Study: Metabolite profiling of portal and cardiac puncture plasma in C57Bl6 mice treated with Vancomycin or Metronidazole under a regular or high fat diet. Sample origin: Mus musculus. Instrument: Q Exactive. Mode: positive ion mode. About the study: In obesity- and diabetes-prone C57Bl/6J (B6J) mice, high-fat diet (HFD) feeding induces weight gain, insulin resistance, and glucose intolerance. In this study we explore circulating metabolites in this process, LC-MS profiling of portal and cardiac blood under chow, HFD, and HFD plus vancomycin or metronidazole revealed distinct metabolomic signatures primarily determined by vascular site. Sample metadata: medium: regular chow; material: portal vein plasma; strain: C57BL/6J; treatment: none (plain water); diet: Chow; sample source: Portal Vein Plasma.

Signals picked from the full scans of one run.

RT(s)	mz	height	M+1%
559	287.140	7.0e5	15
559	332.226	3.1e5	-
559	240.027	1.9e5	-
559	166.083	3.1e5	-
560	468.956	3.0e5	-
560	189.133	2.9e5	-
560	111.055	1.8e5	-
560	110.071	6.0e5	8
560	157.073	1.9e5	-
560	178.058	1.2e6	6
560	84.959	5.1e5	-
561	184.065	2.2e5	-
562	367.123	7.8e5	19
563	84.959	4.5e5	-
563	672.905	2.5e5	16
564	162.111	1.9e6	-
564	148.042	1.0e6	5
564	672.403	3.6e5	-
565	162.111	1.9e6	-
565	84.959	4.6e5	-
565	716.428	4.3e5	80
565	483.631	3.8e5	71
565	70.065	3.3e5	-
565	115.086	2.1e6	7
565	134.100	7.8e5	-
566	155.078	9.1e5	-
566	212.102	4.7e5	12
567	167.012	2.2e6	-
567	162.111	1.6e6	-
567	163.143	2.1e5	-
568	89.107	1.2e6	4
568	72.080	8.5e5	6
569	179.004	2.0e6	5
569	129.101	4.2e5	-
570	291.010	1.9e5	-
570	115.086	1.2e6	-
570	203.149	6.5e5	10
570	694.917	2.3e5	18
570	221.148	3.6e5	11
571	118.086	1.8e6	-
571	171.148	6.9e5	-
571	309.163	2.5e5	13
571	84.080	2.2e6	5
571	185.068	3.9e5	-
571	738.442	3.0e5	75
571	293.216	1.9e5	-
572	231.064	4.9e5	-
572	694.415	3.1e5	31
572	131.089	2.3e6	3
572	129.101	2.0e6	6
572	498.307	5.1e5	92
573	191.076	5.8e5	5
573	132.076	5.4e5	-
573	170.091	4.4e5	-
573	177.122	2.2e5	-
573	204.133	7.8e5	9
573	248.111	3.6e5	9
574	205.153	2.0e6	11
574	226.115	3.6e5	16
574	173.200	3.1e5	-
574	217.153	2.8e5	21
574	167.012	1.9e6	-
575	126.102	5.9e5	-
575	84.959	3.6e5	-
576	188.127	1.3e6	-
576	203.138	9.7e5	10
576	225.119	2.5e5	-
577	109.075	2.5e5	-
578	84.959	3.5e5	-
579	167.012	1.8e6	-
579	127.105	7.9e5	4
579	109.075	4.8e5	9
579	191.138	1.6e6	9
579	75.099	4.9e5	-
579	213.120	2.0e5	15
579	512.982	4.5e5	76
579	716.428	1.9e5	-
581	144.101	1.4e6	9
582	122.071	1.1e6	7
582	118.085	7.6e5	-
582	260.170	4.3e5	12
582	144.047	2.3e5	-
583	138.102	4.3e5	8
585	171.148	6.1e5	-
585	161.127	5.6e5	-
586	178.085	2.6e5	14
587	214.084	2.6e5	-
587	174.159	3.4e5	9
588	498.307	2.3e5	-
588	167.012	1.5e6	-
588	125.985	1.5e6	-
589	527.658	3.7e5	78
589	451.084	6.0e5	19
589	148.042	4.0e5	-
589	208.066	3.7e5	17
589	229.086	3.4e5	9
590	171.148	6.4e5	-
590	132.101	2.4e5	-
590	121.088	2.0e5	-
590	167.012	1.4e6	-
591	204.146	1.8e5	-
592	102.127	2.4e6	-
592	167.012	1.4e6	-
593	171.148	7.6e5	-
593	84.959	2.8e5	-
594	276.153	2.7e5	-
595	118.085	4.7e5	-
595	542.667	2.2e5	-
595	227.112	8.2e5	10
596	542.333	2.3e5	-
597	404.172	1.4e6	20
597	241.153	7.2e5	-
599	124.086	3.3e5	-
599	192.073	4.0e5	-
600	125.985	1.2e6	-
600	244.110	3.1e5	13
600	84.959	2.4e5	-
601	167.012	1.3e6	-
601	527.657	2.3e5	-
602	132.101	2.2e5	-
602	557.006	1.8e5	70
603	84.959	2.3e5	-
604	167.012	1.2e6	-
605	125.985	1.2e6	-
606	102.127	2.3e6	-
607	170.091	2.4e6	-
607	158.026	1.1e6	-
607	118.085	3.9e5	-
607	84.959	2.3e5	-
608	125.985	1.1e6	-
608	118.085	4.1e5	-
608	102.127	2.4e6	-
609	170.091	1.5e6	-
609	171.148	6.0e5	-
610	357.210	2.5e5	21
613	167.012	1.1e6	-
613	161.127	6.1e5	-
613	171.148	6.0e5	-
613	231.169	3.2e5	14
613	177.122	2.7e5	9
613	355.152	2.1e5	20
614	79.021	2.9e6	-
614	84.959	2.5e5	-
615	171.148	6.2e5	-
615	118.085	3.3e5	-
616	132.101	2.0e5	-
618	118.085	3.4e5	-
619	188.114	2.2e5	16
620	75.100	4.4e5	-
623	84.959	2.2e5	-
623	113.107	6.7e5	7
624	113.107	6.2e5	-
625	167.012	9.8e5	-
625	154.133	1.8e5	10
626	220.104	2.8e5	11
626	118.085	3.2e5	-
626	102.127	2.5e6	-
626	171.148	6.0e5	-
627	167.012	1.0e6	-
628	118.085	3.2e5	-
628	173.077	3.1e5	-
629	118.085	3.0e5	-
630	167.012	1.0e6	-
630	102.054	2.9e5	6
630	164.073	9.2e5	7
636	104.106	6.8e5	-
636	537.192	1.7e6	17
636	118.085	3.5e5	-
636	259.106	1.9e5	-
637	296.064	8.5e5	10
637	171.148	6.7e5	-
637	196.153	2.2e5	-
637	241.128	2.5e6	10
637	167.012	1.1e6	-
637	170.091	4.1e5	7
637	163.132	7.4e5	-
638	79.021	3.0e6	-
638	121.068	3.8e5	-
638	176.127	5.0e5	9
638	84.959	2.1e5	-
640	75.099	4.5e5	-
641	118.086	2.9e5	-
641	260.195	2.4e5	16
641	167.012	9.2e5	-
642	79.021	2.9e6	-
645	79.021	3.0e6	-
648	167.012	9.9e5	-
648	173.077	2.8e5	7
649	79.021	3.0e6	-
650	163.132	6.4e5	-
650	84.959	2.0e5	-
652	167.012	9.1e5	-
652	171.148	6.0e5	-
654	118.086	2.4e5	-
654	163.132	7.2e5	-
654	171.148	6.1e5	-
655	79.021	2.7e6	-
655	167.012	8.3e5	-
655	123.593	5.1e5	-
656	246.179	2.5e6	11
